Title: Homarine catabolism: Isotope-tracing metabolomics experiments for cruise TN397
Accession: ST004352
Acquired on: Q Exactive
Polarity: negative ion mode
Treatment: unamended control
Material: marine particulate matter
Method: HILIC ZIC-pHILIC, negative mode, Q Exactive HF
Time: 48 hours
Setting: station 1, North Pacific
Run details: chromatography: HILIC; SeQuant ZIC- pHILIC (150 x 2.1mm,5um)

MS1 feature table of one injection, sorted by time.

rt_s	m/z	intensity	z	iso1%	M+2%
1302	148.0507	2.1e5	-	-	-
1302	134.0350	2.1e5	-	-	-
1302	105.0447	2.0e5	-	-	-
1302	107.0240	1.6e5	-	-	-
1302	131.0353	1.5e5	-	-	-
1302	121.0508	1.5e5	-	-	-
1302	130.0400	1.4e5	-	-	-
1302	150.0664	1.3e5	-	-	-
1302	121.0397	1.2e5	-	-	-
1302	61.0089	1.1e5	-	-	-
1302	108.0192	1.0e5	-	-	-
1302	147.0666	8.6e4	-	-	-
1302	133.0397	5.4e4	-	-	-
1304	61.0175	3.1e5	-	-	-
1305	61.0013	2.9e5	-	-	-
1307	76.9868	1.7e5	-	-	-
1309	61.0430	4.2e4	-	-	-
1312	107.0352	4.6e5	-	-	-
1312	132.0557	3.0e5	-	-	-
1312	122.0348	1.6e5	-	-	-
1312	145.0511	1.5e5	-	-	-
1312	163.0617	1.2e5	-	-	-
1312	189.0776	4.7e4	-	-	-
1314	96.9589	5.4e5	-	-	-
1315	119.0240	5.6e4	-	-	-
1315	263.9117	4.1e4	-	-	-
1316	61.1153	2.0e5	-	-	-
1316	61.0270	9.2e4	-	-	-
1317	122.0348	1.9e5	-	-	-
1317	61.0043	7.4e4	-	-	-
1317	89.0133	4.9e4	-	-	-
1317	160.0508	4.7e4	-	-	-
1317	186.0778	4.6e4	-	-	-
1319	116.0243	5.3e4	-	-	-
1319	211.9119	5.1e4	-	-	-
1321	214.0798	7.8e4	-	-	-
1322	61.0087	1.3e5	-	-	-
1324	132.9833	5.4e5	-	-	-
1324	107.0352	4.2e5	-	-	-
1326	61.0430	5.0e4	-	-	-
1326	98.9657	4.3e5	-	-	-
1326	214.0815	1.0e5	-	-	-
1326	72.9919	5.3e4	-	-	-
1327	205.1594	4.6e4	-	-	-
1327	143.0705	4.6e4	-	-	-
1328	212.2354	4.5e4	-	-	-
1329	61.0173	4.9e5	-	-	-
1330	148.0508	1.8e5	-	-	-
1330	134.0350	1.8e5	-	-	-
1330	175.0619	9.2e4	-	-	-
1330	162.0665	7.4e4	-	-	-
1330	133.0397	6.8e4	-	-	-
1330	110.0429	6.3e4	-	-	-
1330	166.0615	5.3e4	-	-	-
1331	90.0086	1.1e5	-	-	-
1332	127.0502	4.7e4	-	-	-
1333	89.0133	5.3e4	-	-	-
1333	108.0556	4.3e4	-	-	-
1334	107.0352	4.7e5	-	-	-
1334	107.0433	1.0e5	-	-	-
1335	122.0349	2.0e5	-	-	-
1335	145.0511	1.8e5	-	-	-
1335	110.0349	1.5e5	-	-	-
1335	66.0085	1.4e5	-	-	-
1335	107.0239	1.4e5	-	-	-
1335	93.0083	1.4e5	-	-	-
1335	121.0508	1.1e5	-	-	-
1335	108.0192	1.1e5	-	-	-
1335	131.0354	1.1e5	-	-	-
1335	125.0346	1.0e5	-	-	-
1335	130.0400	1.0e5	-	-	-
1335	69.0082	6.1e4	-	-	-
1335	76.9868	6.1e4	-	-	-
1335	160.0508	5.3e4	-	-	-
1335	104.0243	4.3e4	-	-	-
1335	94.0036	4.2e4	-	-	-
1335	109.9409	4.1e4	-	-	-
1336	65.9974	8.3e4	-	-	-
1337	61.0271	8.6e4	-	-	-
1339	61.9981	8.4e4	-	-	-
1341	214.0803	6.8e4	-	-	-
1344	61.0361	7.8e4	-	-	-
1347	61.0270	7.9e4	-	-	-
1349	67.0289	6.3e4	-	-	-
1350	61.0028	1.2e5	-	-	-
1350	61.0041	7.1e4	-	-	-
1352	130.0400	9.3e4	-	-	-
1352	107.0432	8.5e4	-	-	-
1352	140.0456	4.1e4	-	-	-
1353	66.0085	1.2e5	-	-	-
1353	108.0192	9.8e4	-	-	-
1353	149.0460	4.4e4	-	-	-
1355	90.0086	1.4e5	-	-	-
1355	160.0508	6.1e4	-	-	-
1355	116.0243	4.8e4	-	-	-
1355	161.0460	4.3e4	-	-	-
1356	61.0165	5.1e5	-	-	-
1357	61.0172	3.5e5	-	-	-
1359	90.0086	1.0e5	-	-	-
1359	150.0664	8.8e4	-	-	-
1360	263.9119	4.2e4	-	-	-
1360	188.9538	4.1e4	-	-	-
1362	122.0349	1.7e5	-	-	-
1362	108.0192	1.1e5	-	-	-
1362	84.0272	4.3e4	-	-	-
1363	149.0459	5.2e4	-	-	-
1363	187.0620	4.5e4	-	-	-
1366	61.0019	1.4e5	-	-	-
1367	272.9243	4.7e4	-	-	-
1369	61.0006	3.9e5	-	-	-
1369	61.0093	8.7e4	-	-	-
1370	61.0173	4.3e5	-	-	-
1372	61.0016	2.6e5	-	-	-
1372	61.0367	6.0e4	-	-	-
1372	80.9157	1.3e5	-	-	-
1373	122.0348	1.7e5	-	-	-
1373	120.0556	1.4e5	-	-	-
1373	135.0553	4.8e4	-	-	-
1373	186.0777	4.5e4	-	-	-
1374	76.9868	1.5e5	-	-	-
1375	102.0549	4.9e4	-	-	-
1376	76.9902	4.7e5	-	-	-
1377	215.0095	4.2e4	-	-	-
1378	134.0349	1.4e5	-	-	-
1378	263.9118	5.6e4	-	-	-
1379	214.0805	9.5e4	-	-	-
1379	61.0271	8.7e4	-	-	-
1381	61.0088	1.1e5	-	-	-
1383	137.0346	1.0e5	-	-	-
1384	88.0393	4.4e4	-	-	-
1386	122.0348	2.2e5	-	-	-
1386	124.0505	1.4e5	-	-	-
1387	107.0239	1.6e5	-	-	-
1388	68.0242	4.2e4	-	-	-
1389	61.0020	1.7e5	-	-	-
1390	191.9751	8.0e4	-	-	-
1390	84.0272	4.5e4	-	-	-
1391	76.9901	5.4e5	-	-	-
1393	139.0503	7.3e4	-	-	-
1393	271.9006	7.2e4	-	-	-
1393	264.9112	4.7e4	-	-	-
1393	115.0503	4.5e4	-	-	-
1394	61.0088	1.0e5	-	-	-
1395	122.0348	3.6e5	-	-	-
1396	190.9181	4.1e4	-	-	-
1397	208.9494	6.7e4	-	-	-
1402	100.0028	8.1e4	-	-	-
1403	61.0174	4.3e5	-	-	-
1403	158.0074	4.3e5	-	-	-
1403	101.0233	3.7e5	-	-	-
1403	92.0494	1.9e5	-	-	-
1403	93.0195	1.1e5	-	-	-
1403	115.0502	4.9e4	-	-	-
1403	135.9817	4.2e4	-	-	-
1403	210.0591	1.7e5	-	-	-
1403	68.0242	1.2e5	-	-	-
1403	61.9981	9.7e4	-	-	-
1403	128.0091	7.8e4	-	-	-
1403	83.9930	4.6e4	-	-	-
1404	123.0383	4.5e4	-	-	-
1405	78.9579	4.4e4	-	-	-
1406	87.0440	3.0e5	-	-	-
1406	101.0597	1.9e5	-	-	-
1406	248.9659	5.4e4	-	-	-
1407	141.0006	1.1e5	-	-	-
1408	117.9276	4.4e4	-	-	-
1409	133.0509	1.6e5	-	-	-
1409	214.0802	9.3e4	-	-	-
1409	222.9296	7.1e4	-	-	-
1410	115.0754	3.1e5	-	-	-
1410	107.0433	1.7e5	-	-	-
1410	173.0825	5.4e4	-	-	-
1411	61.1153	2.2e5	-	-	-
1411	76.9688	6.1e4	-	-	-
1411	211.9117	5.9e4	-	-	-
1411	172.0066	5.4e4	-	-	-
1413	93.0002	7.1e4	-	-	-
1414	215.0738	1.4e5	-	-	-
1414	108.0385	6.0e4	-	-	-
1414	227.0575	5.1e4	-	-	-
1415	101.0596	2.2e5	-	-	-
1415	61.0269	1.0e5	-	-	-
1415	228.0696	7.5e4	-	-	-
1417	94.9919	3.2e5	-	-	-
1417	126.0379	4.8e4	-	-	-
1417	113.0233	4.4e4	-	-	-
1418	61.0359	1.3e5	-	-	-
1418	133.0590	6.8e4	-	-	-
1419	110.0430	1.8e5	-	-	-
1419	199.0619	4.4e4	-	-	-
1420	61.0167	5.3e5	-	-	-
1420	129.0911	1.5e5	-	-	-
1422	76.9902	5.4e5	-	-	-
1423	61.1153	2.2e5	-	-	-
1423	96.0555	1.3e5	-	-	-
1423	61.0368	7.6e4	-	-	-
1423	68.0242	6.1e4	-	-	-
1423	119.0603	5.6e4	-	-	-
1424	61.0087	1.5e5	-	-	-
1425	100.0393	1.6e5	-	-	-
